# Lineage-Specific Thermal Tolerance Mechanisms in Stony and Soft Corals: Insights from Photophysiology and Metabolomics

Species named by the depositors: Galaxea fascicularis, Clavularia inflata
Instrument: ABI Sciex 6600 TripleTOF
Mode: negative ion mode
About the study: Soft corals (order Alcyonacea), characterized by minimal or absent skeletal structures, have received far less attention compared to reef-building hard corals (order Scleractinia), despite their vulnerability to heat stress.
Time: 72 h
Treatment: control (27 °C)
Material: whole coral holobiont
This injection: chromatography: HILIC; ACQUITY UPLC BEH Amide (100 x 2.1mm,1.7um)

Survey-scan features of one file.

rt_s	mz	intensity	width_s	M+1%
36	201.067	7.6e6	7	-
36	547.205	6.2e6	3	-
36	134.025	5.9e6	5	-
36	94.030	5.9e6	9	-
36	511.157	5.6e6	3	-
36	193.051	4.5e6	9	-
36	351.083	4.3e6	6	-
36	256.997	4.1e6	3	-
36	291.099	3.7e6	8	-
36	237.113	2.8e6	3	-
36	224.020	2.2e6	3	-
36	528.310	1.3e7	4	-
36	422.157	1.0e7	3	-
36	137.012	7.8e6	5	-
36	558.235	7.4e6	3	-
36	147.020	6.2e6	4	-
36	195.078	5.1e6	9	-
36	223.061	4.8e6	6	-
36	174.056	3.5e6	4	-
37	155.035	1.3e7	3	-
37	165.092	9.9e6	12	-
37	248.020	6.0e6	3	-
37	294.118	4.0e6	5	-
37	260.077	2.6e6	13	-
38	491.142	1.1e7	4	-
38	937.515	9.6e6	4	-
38	817.425	9.5e6	3	-
38	236.990	8.7e6	4	-
38	464.167	8.4e6	5	-
38	256.046	7.4e6	7	-
38	319.093	6.7e6	3	-
38	408.141	6.4e6	4	-
38	165.989	5.5e6	5	-
38	395.109	5.5e6	5	-
38	427.261	5.4e6	3	-
38	299.089	4.9e6	7	-
38	236.023	4.9e6	5	-
38	193.098	3.1e6	9	-
38	120.045	2.9e6	9	-
38	317.089	8.6e6	3	-
38	415.180	5.2e6	5	-
38	261.062	3.3e6	3	-
38	275.068	3.0e6	7	-
38	200.056	2.6e6	20	-
39	101.321	1.3e7	3	-
39	408.242	1.2e7	2	-
39	237.052	1.1e7	5	-
39	392.249	1.1e7	5	-
39	547.352	1.0e7	3	-
39	78.959	9.9e6	3	-
39	253.254	9.3e6	3	-
39	281.285	9.2e6	3	-
39	171.066	8.6e6	9	-
39	271.047	8.1e6	3	-
39	100.817	7.9e6	3	-
39	460.320	7.8e6	2	-
39	492.310	7.7e6	3	-
39	487.331	7.2e6	3	-
39	356.135	6.9e6	4	-
39	463.283	6.8e6	4	-
39	592.362	6.1e6	3	-
39	406.126	5.8e6	9	-
39	435.203	5.7e6	3	-
39	415.262	5.2e6	3	-
39	242.059	5.2e6	3	-
39	509.087	4.4e6	7	-
39	174.067	4.4e6	7	-
39	258.186	4.3e6	6	-
39	111.045	4.0e6	4	-
39	137.996	3.7e6	3	-
39	566.343	3.1e6	3	-
40	490.331	1.2e7	3	-
40	413.291	1.1e7	3	-
40	589.326	1.1e7	2	-
40	199.061	1.0e7	5	-
40	225.186	9.1e6	3	-
40	315.197	8.9e6	3	-
40	229.196	8.7e6	3	-
40	865.514	7.8e6	4	44
40	373.275	7.7e6	3	-
40	435.252	6.4e6	3	-
40	539.290	6.3e6	3	-
40	349.202	5.8e6	3	-
40	329.249	5.1e6	7	-
40	363.254	5.1e6	3	-
40	453.370	5.0e6	3	-
40	181.051	4.9e6	7	-
40	248.080	4.6e6	5	-
40	196.025	3.8e6	11	-
40	347.259	1.3e7	3	-
40	680.514	1.1e7	3	51
40	505.203	1.0e7	3	-
40	696.510	6.9e6	3	-
40	375.291	6.6e6	4	-
40	441.322	6.1e6	3	-
40	268.083	6.0e6	11	-
40	480.381	5.9e6	5	-
40	938.516	5.9e6	4	-
40	709.432	4.2e6	3	-
40	139.059	3.8e6	10	-
41	148.040	1.0e7	4	-
41	269.024	9.7e6	5	-
41	87.020	6.7e6	12	-
41	223.036	4.8e6	4	-
41	238.036	3.3e6	9	-
41	80.965	3.0e6	7	-
42	215.056	7.4e6	5	-
42	440.131	5.4e6	4	-
42	393.130	4.7e6	3	-
42	79.030	4.0e6	12	-
42	588.412	4.0e6	4	-
42	321.109	3.8e6	12	-
42	487.253	3.7e6	4	-
42	223.073	3.4e6	9	-
42	177.031	3.0e6	3	-
42	142.027	2.8e6	9	-
42	91.030	7.7e6	12	-
42	750.553	7.2e6	3	47
42	99.020	6.2e6	12	-
42	215.002	5.9e6	13	-
42	253.029	5.0e6	5	-
42	736.537	3.8e6	7	-
42	227.031	3.1e6	11	-
42	509.348	2.2e6	5	-
42	95.025	1.7e6	9	-
43	103.015	1.3e7	9	-
43	238.084	5.0e6	5	-
43	211.072	4.3e6	6	-
43	201.040	4.2e6	7	-
43	467.142	3.9e6	5	-
43	240.051	1.9e6	10	-
43	283.040	1.5e6	5	-
44	259.243	6.7e6	6	-
44	338.088	3.4e6	3	-
44	188.047	3.2e6	3	-
44	86.008	3.1e6	11	-
44	121.017	2.2e6	6	-
44	180.016	2.1e6	9	-
44	222.041	1.9e6	7	-
44	149.987	7.8e6	5	-
44	137.012	6.6e6	5	-
44	379.983	5.7e6	4	-
44	135.020	4.2e6	16	-
44	307.265	4.2e6	5	-
44	183.031	3.7e6	10	-
44	293.249	3.4e6	7	-
44	274.003	3.0e6	13	-
44	163.015	2.9e6	4	-
44	164.035	1.9e6	7	-
45	308.125	6.9e6	3	-
45	122.976	5.0e6	5	-
45	285.073	4.8e6	14	-
45	133.992	4.5e6	5	-
45	297.280	4.0e6	4	-
45	157.051	2.7e6	7	-
45	112.999	2.1e6	12	-
45	193.051	2.1e6	3	-
45	94.981	2.0e6	11	-
45	230.997	2.0e6	24	-
45	493.353	1.9e6	5	-
45	109.942	1.5e6	5	-
45	161.011	1.5e6	7	-
46	200.020	1.3e7	7	12
46	125.024	1.1e7	9	-
46	241.083	7.8e6	7	-
46	136.040	6.4e6	3	-
46	439.343	5.3e6	5	-
46	223.061	5.3e6	4	-
46	221.057	4.8e6	12	-
46	274.093	4.3e6	5	-
46	110.036	3.6e6	12	-
46	240.176	2.9e6	3	-
46	245.013	2.7e6	14	-
46	257.228	2.6e6	5	-
46	478.122	2.2e6	3	-
46	125.996	2.2e6	10	-
46	169.087	1.9e6	7	-
46	120.020	1.8e6	15	-
46	93.021	1.7e6	11	-
46	189.006	1.4e6	7	-
46	88.004	1.1e6	5	-
46	269.249	8.1e6	3	-
46	267.233	5.7e6	3	-
46	82.030	4.0e6	12	-
46	494.117	3.4e6	5	-
46	224.033	1.7e6	9	-
46	311.223	1.7e6	9	-
46	379.285	1.7e6	4	-
46	456.126	1.6e6	4	-
46	139.938	1.6e6	10	-
46	289.181	1.6e6	4	-
46	509.243	1.5e6	6	-
47	203.083	7.6e6	4	-
47	106.041	6.3e6	14	-
47	109.004	6.2e6	76	-
47	161.046	5.2e6	11	-
47	247.073	4.9e6	3	-
47	141.019	4.7e6	18	-
47	589.215	4.5e6	3	50
47	805.550	4.2e6	3	-
47	606.206	3.9e6	3	-
47	361.202	3.7e6	3	-
47	469.121	3.6e6	3	-
47	181.062	3.4e6	3	-
47	213.052	3.3e6	8	-
47	290.213	3.2e6	3	-
47	249.028	2.6e6	5	-
47	442.110	2.3e6	4	-
47	173.046	2.3e6	2	-
47	89.024	2.2e6	5	-
47	387.254	2.1e6	8	-
47	109.041	2.0e6	12	-
47	123.028	1.8e6	14	-
47	181.038	1.7e6	9	-
47	209.093	1.4e6	6	-
48	411.312	1.2e7	3	-
48	150.922	1.1e7	5	-
48	113.024	1.1e7	9	-
48	148.924	1.1e7	9	-
48	371.259	7.2e6	3	-
48	87.009	7.2e6	13	-
48	1069.556	6.5e6	10	71
48	276.047	6.4e6	5	-
48	168.030	5.2e6	22	-
48	233.033	4.5e6	12	-
48	89.014	4.2e6	12	-
48	309.207	4.2e6	6	-
48	153.031	4.2e6	7	-
48	113.044	4.1e6	5	-
48	171.030	3.8e6	8	-
48	307.192	3.7e6	6	-
48	230.013	3.2e6	9	-
48	453.127	3.1e6	4	-
48	287.202	2.9e6	3	-
48	305.176	2.2e6	7	-
48	129.019	2.1e6	7	-
48	265.119	2.0e6	4	-
48	258.187	2.0e6	9	-
48	75.009	2.0e6	10	-
48	233.042	1.9e6	3	-
48	551.163	1.9e6	4	-
48	415.179	1.8e6	9	-
48	81.035	1.7e6	6	-
48	252.088	1.7e6	4	-
48	185.010	1.7e6	20	-
48	548.300	1.7e6	4	-
48	337.239	1.6e6	6	-
48	267.099	1.5e6	3	-
48	269.212	1.3e6	3	-
48	100.999	7.1e6	11	-
48	115.040	6.5e6	8	-
48	83.014	3.8e6	7	-
48	326.063	3.5e6	3	-
48	260.053	2.5e6	7	-
48	175.051	2.4e6	5	-
48	179.071	1.7e6	5	-
48	94.005	1.4e6	7	-
48	181.015	1.2e6	6	-
49	445.309	9.4e6	4	26
49	645.353	8.1e6	3	-
49	106.981	7.8e6	3	-
49	295.301	6.3e6	3	-
49	265.083	4.9e6	4	-
49	531.219	3.5e6	3	-
49	821.546	3.4e6	7	63
49	310.068	3.3e6	5	-
49	836.496	2.7e6	4	-
49	110.000	2.1e6	21	-
50	135.012	1.2e7	11	17
50	429.277	1.2e7	4	-
50	345.243	5.8e6	4	-
50	129.056	4.9e6	12	-
50	810.479	4.4e6	3	-
50	629.358	3.2e6	4	-
50	632.341	3.0e6	3	-
50	100.815	2.9e6	4	-
50	517.203	2.7e6	4	-
50	260.078	2.1e6	8	-
50	172.843	1.8e6	4	-
50	119.036	1.7e6	3	-
50	203.144	1.5e6	3	-
50	137.995	1.3e6	13	-
50	207.045	1.2e7	6	-
50	261.062	6.0e6	5	-
50	139.051	5.9e6	7	-
50	296.078	5.6e6	6	-
50	427.262	3.9e6	4	-
50	631.337	3.7e6	4	-
50	281.285	3.5e6	4	-
50	196.039	1.7e6	8	-
51	503.187	1.3e7	4	37
51	401.247	1.2e7	3	35
51	353.233	7.9e6	3	-
51	829.513	6.6e6	5	47
51	592.326	5.0e6	5	-
51	100.817	4.5e6	3	-
51	283.003	3.2e6	8	-
51	419.257	2.8e6	5	-
51	615.342	2.6e6	3	-
51	415.263	2.0e6	3	-
52	807.530	7.3e6	4	38
52	175.149	7.0e6	2	-
52	248.080	6.1e6	4	-
52	315.197	4.8e6	3	-
52	491.142	3.3e6	7	-
52	392.248	3.3e6	6	-
52	793.516	2.9e6	5	-
52	253.254	2.2e6	4	-
52	603.305	2.2e6	3	-
52	589.325	2.0e6	3	-
52	129.970	1.8e6	23	-
52	174.067	1.6e6	3	-
52	222.041	1.0e6	4	-
52	184.025	9.6e6	7	-
52	347.259	7.1e6	4	-
52	79.957	6.0e6	20	-
52	391.286	5.8e6	4	-
52	492.310	1.4e6	3	-
53	709.432	3.1e6	3	42
53	338.055	2.3e6	13	-
53	483.188	3.8e6	3	-
53	507.168	3.2e6	5	-
53	409.296	2.4e6	3	-
53	270.984	2.0e6	11	-
53	421.044	1.6e6	5	-
54	485.186	3.7e6	4	-
54	142.917	3.5e6	8	-
54	505.170	3.3e6	5	-
54	271.047	2.7e6	7	-
54	421.007	1.6e6	5	-
54	497.167	1.5e6	10	-
54	283.996	9.6e5	3	-
55	493.065	7.3e6	5	-
55	242.750	4.8e6	7	-
55	140.919	3.8e6	7	-
55	365.018	3.6e6	4	-
55	419.009	2.1e6	5	-
55	525.125	2.1e6	3	-
55	179.868	1.7e6	4	-
55	527.122	1.6e6	5	-
55	162.841	7.8e6	5	-
55	158.845	7.2e6	5	-
55	491.067	6.8e6	3	-
55	317.089	5.4e6	7	-
55	236.756	5.0e6	7	-
55	328.937	4.9e6	3	-
55	326.939	4.7e6	3	-
55	363.020	4.0e6	4	-
55	177.870	3.0e6	5	-
55	286.740	1.1e6	5	-
56	181.842	6.1e6	9	-
56	654.342	5.9e6	7	38
56	322.989	2.7e6	5	-
56	399.013	1.8e6	4	-
57	179.844	6.9e6	9	-
57	237.972	6.6e6	5	-
57	321.040	5.7e6	9	-
57	938.517	4.9e6	9	-
57	324.987	2.7e6	5	-
57	397.016	1.7e6	5	-
57	196.801	1.7e6	5	-
57	643.250	1.5e6	4	-
57	209.063	1.4e6	6	-
57	184.823	7.5e6	6	-
57	239.970	7.0e6	5	-
57	176.850	3.6e6	8	-
57	243.765	3.5e6	7	-
57	294.954	2.4e6	3	-
57	245.764	2.3e6	7	-
57	241.768	1.9e6	7	-
57	698.367	1.9e6	3	-
57	513.125	1.4e6	4	-
57	364.257	1.2e6	3	-
57	463.226	1.2e6	6	-
58	180.827	8.1e6	6	-
58	167.108	3.1e6	7	-
58	562.305	2.2e6	7	-
58	547.352	1.9e6	9	-
58	393.130	1.8e6	5	-
58	209.050	1.3e6	3	-
58	645.247	1.2e6	5	-
58	249.972	1.1e6	3	-
59	937.514	9.1e6	9	-
59	677.346	6.8e6	3	-
59	675.348	6.3e6	3	-
59	652.344	5.2e6	7	35
59	560.307	2.4e6	7	-
59	638.328	2.3e6	7	-
59	684.352	1.5e6	4	-
59	285.976	1.5e6	5	-
59	293.972	1.1e6	5	-
59	668.338	1.2e7	4	39
59	624.312	9.4e6	5	38
59	381.265	5.7e6	6	30
59	595.422	5.1e6	3	34
59	862.541	3.9e6	5	44
59	181.051	3.1e6	27	-
59	463.379	2.8e6	4	-
59	939.521	2.5e6	8	-
59	413.164	2.5e6	16	-
